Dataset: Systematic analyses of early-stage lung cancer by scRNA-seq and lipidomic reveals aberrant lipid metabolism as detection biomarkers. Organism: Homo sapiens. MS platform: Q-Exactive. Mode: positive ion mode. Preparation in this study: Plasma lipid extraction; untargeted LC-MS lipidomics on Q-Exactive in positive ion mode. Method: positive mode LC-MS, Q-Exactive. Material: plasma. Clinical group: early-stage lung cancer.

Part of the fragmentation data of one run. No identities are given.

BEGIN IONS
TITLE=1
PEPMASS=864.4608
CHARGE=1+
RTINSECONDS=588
60.082 42
86.097 286
91.930 43
125.000 143
184.073 999
864.469 115
END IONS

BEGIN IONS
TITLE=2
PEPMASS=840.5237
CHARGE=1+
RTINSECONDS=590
60.082 42
86.097 285
125.000 134
184.074 999
185.078 46
840.530 121
END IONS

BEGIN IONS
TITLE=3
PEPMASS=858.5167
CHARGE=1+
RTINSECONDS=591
86.097 218
91.929 66
125.000 138
184.073 999
198.090 75
413.268 49
858.521 119
END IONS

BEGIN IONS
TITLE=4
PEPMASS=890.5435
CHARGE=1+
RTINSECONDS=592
86.097 202
125.000 118
184.074 999
890.543 138
END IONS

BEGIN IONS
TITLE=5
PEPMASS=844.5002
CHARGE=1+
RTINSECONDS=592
86.097 154
91.929 78
125.000 108
184.074 999
844.504 120
END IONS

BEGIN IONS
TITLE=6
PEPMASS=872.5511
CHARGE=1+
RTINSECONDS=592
86.097 184
91.930 52
125.000 113
184.074 999
872.548 91
END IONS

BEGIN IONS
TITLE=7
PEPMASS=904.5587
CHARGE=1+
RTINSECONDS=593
86.097 184
125.000 116
184.074 999
904.566 152
END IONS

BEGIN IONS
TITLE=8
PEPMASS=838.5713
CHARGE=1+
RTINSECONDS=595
86.097 159
91.933 179
125.000 43
184.074 999
END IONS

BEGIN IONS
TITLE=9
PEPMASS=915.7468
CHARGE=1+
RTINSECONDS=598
86.097 255
91.928 134
91.935 174
125.000 46
184.074 833
469.321 387
469.366 999
470.322 41
470.373 148
657.510 42
658.506 54
877.476 50
END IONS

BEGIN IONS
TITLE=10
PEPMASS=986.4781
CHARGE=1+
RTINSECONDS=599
86.097 214
125.000 136
184.074 999
185.077 47
986.482 133
END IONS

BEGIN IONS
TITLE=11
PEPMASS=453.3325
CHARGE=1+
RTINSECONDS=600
89.060 75
155.070 48
187.037 246
301.143 124
413.267 999
453.335 215
END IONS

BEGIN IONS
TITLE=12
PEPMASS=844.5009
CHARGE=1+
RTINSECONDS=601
86.097 192
91.928 78
91.935 80
125.000 102
184.074 999
844.506 83
END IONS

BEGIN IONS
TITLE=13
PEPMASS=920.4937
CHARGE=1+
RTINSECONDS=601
86.097 206
125.000 128
184.074 999
185.077 53
END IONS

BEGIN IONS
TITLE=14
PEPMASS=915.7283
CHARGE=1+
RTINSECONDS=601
86.097 346
91.931 66
125.001 56
146.982 59
184.074 999
469.327 392
469.371 319
470.374 43
658.517 106
END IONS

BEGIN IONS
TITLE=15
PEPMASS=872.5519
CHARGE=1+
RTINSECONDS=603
86.097 196
91.933 65
125.001 102
184.074 999
872.554 74
END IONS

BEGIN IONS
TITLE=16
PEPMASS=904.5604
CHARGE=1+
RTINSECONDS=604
86.097 156
125.000 92
184.074 999
904.565 134
END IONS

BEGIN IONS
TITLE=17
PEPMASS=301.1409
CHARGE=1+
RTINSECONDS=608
52.065 7
91.931 13
93.058 12
102.092 21
106.066 56
125.835 10
197.247 10
210.831 9
301.142 999
END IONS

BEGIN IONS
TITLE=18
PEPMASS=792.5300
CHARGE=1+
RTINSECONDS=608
86.097 223
91.932 127
125.000 95
184.074 999
792.530 200
END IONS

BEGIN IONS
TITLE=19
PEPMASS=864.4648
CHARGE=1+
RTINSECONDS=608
86.097 226
91.928 42
91.934 69
125.000 119
184.074 999
185.077 55
864.469 83
END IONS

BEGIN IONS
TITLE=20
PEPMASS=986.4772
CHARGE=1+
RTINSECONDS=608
86.097 243
91.931 89
125.000 144
184.074 999
185.077 54
950.496 53
986.485 83
END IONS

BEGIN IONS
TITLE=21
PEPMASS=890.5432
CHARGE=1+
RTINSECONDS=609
86.097 186
125.000 103
184.074 999
890.544 141
END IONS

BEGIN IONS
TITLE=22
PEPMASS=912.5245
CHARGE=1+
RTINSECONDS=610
71.074 85
86.097 714
91.928 89
91.933 212
125.000 104
137.828 55
146.982 269
184.074 999
528.014 55
554.851 54
643.489 89
657.507 688
658.508 188
700.881 61
719.889 60
912.526 610
END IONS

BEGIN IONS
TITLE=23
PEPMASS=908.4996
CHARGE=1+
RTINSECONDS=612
86.097 211
125.000 125
184.074 999
END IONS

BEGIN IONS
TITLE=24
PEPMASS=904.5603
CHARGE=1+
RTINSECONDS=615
86.097 172
125.000 119
184.074 999
904.558 139
END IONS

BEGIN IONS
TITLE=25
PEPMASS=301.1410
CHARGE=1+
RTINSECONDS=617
87.088 9
91.932 12
102.092 22
106.066 58
301.142 999
END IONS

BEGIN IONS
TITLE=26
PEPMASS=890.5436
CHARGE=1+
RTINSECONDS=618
86.097 198
125.000 118
184.074 999
890.545 152
END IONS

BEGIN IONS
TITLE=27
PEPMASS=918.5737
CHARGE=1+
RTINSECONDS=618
86.097 225
91.933 41
125.000 102
184.074 999
918.580 134
END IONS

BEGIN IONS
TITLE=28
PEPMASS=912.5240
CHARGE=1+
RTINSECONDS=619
86.097 488
91.933 294
95.086 42
125.000 53
146.983 169
184.073 999
185.078 48
413.270 47
506.348 42
643.501 55
657.507 414
658.508 48
853.459 43
912.526 340
END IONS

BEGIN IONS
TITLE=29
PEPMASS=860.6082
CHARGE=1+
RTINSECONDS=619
81.071 42
86.097 185
91.933 356
125.000 62
165.829 41
184.074 791
250.253 88
262.253 999
263.255 87
280.265 51
338.999 52
413.267 197
469.330 184
518.494 381
519.496 96
842.598 82
END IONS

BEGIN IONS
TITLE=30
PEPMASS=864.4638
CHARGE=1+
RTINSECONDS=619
86.097 214
91.929 119
125.000 116
184.074 999
185.077 84
864.466 87
END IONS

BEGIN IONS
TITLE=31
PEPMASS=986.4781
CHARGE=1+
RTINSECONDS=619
86.097 262
91.929 47
125.000 129
184.074 999
986.485 103
END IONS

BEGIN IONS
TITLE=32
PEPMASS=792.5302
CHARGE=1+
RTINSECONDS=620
86.097 264
91.932 227
125.000 141
184.074 999
792.529 194
END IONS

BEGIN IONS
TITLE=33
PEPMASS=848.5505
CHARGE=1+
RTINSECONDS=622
86.097 218
91.930 112
125.000 92
184.074 999
END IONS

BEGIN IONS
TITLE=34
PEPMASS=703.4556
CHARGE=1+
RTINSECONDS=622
60.082 43
86.097 175
91.930 62
125.000 121
184.074 999
185.077 184
703.454 164
END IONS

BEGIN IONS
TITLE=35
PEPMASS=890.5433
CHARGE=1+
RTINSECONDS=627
86.097 176
125.000 102
184.074 999
890.543 136
END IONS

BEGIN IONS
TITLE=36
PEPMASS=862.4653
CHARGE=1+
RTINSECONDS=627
86.097 201
125.000 121
184.074 999
862.461 100
END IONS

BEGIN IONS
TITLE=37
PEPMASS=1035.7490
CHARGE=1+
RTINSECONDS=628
82.920 41
86.097 260
91.929 218
95.903 41
107.021 41
125.000 79
184.074 790
317.939 47
327.156 48
422.659 44
426.751 51
521.381 50
537.356 999
END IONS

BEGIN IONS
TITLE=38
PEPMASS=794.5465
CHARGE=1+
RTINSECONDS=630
86.097 289
125.000 86
184.074 999
185.077 59
794.547 170
END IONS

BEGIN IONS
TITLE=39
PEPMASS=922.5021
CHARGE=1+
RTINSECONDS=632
86.097 205
125.000 117
184.074 999
185.077 69
END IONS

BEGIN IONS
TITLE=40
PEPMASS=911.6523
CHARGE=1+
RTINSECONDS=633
86.097 195
91.931 88
125.000 125
127.112 41
184.074 999
185.078 84
301.141 72
355.284 82
413.267 748
414.271 104
521.382 604
522.383 76
657.503 42
END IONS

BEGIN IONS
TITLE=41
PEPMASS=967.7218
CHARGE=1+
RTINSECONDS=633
86.097 207
91.928 192
91.935 223
125.000 59
175.872 42
184.074 781
275.184 53
355.283 66
469.329 999
470.332 168
521.382 924
522.385 171
544.152 50
566.874 52
END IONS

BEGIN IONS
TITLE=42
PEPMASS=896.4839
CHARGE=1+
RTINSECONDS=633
86.097 205
91.931 114
125.000 86
184.074 999
185.077 74
896.491 80
END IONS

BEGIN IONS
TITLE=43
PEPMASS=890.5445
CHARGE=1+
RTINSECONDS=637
86.097 200
125.000 85
184.074 999
890.545 125
END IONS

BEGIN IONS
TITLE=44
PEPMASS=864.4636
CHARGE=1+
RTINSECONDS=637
86.097 291
91.930 163
125.000 101
184.074 999
185.077 74
864.462 69
END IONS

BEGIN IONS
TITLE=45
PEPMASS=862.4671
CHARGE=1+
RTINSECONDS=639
86.097 213
91.930 81
125.000 111
184.074 999
862.470 118
END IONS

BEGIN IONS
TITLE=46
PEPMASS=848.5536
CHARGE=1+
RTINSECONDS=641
86.097 242
91.932 67
125.000 95
146.982 55
184.074 999
848.555 114
END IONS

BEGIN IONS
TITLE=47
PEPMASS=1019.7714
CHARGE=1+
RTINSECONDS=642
86.097 226
91.933 234
184.074 644
185.933 48
330.876 65
348.330 54
358.164 54
377.264 84
521.382 999
522.387 118
764.769 63
878.192 55
END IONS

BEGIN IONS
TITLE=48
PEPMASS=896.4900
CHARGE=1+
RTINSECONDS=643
86.097 221
125.000 117
184.074 999
185.077 49
896.494 100
END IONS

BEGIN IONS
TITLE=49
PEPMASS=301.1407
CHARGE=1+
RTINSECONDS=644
91.933 83
106.066 63
164.921 16
245.079 10
301.142 999
END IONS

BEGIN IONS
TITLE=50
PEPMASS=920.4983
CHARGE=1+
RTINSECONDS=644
86.097 238
91.933 169
125.001 84
146.982 42
184.074 999
920.493 82
END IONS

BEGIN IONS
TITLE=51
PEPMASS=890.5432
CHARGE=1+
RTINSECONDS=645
86.097 173
125.000 109
184.074 999
890.548 125
END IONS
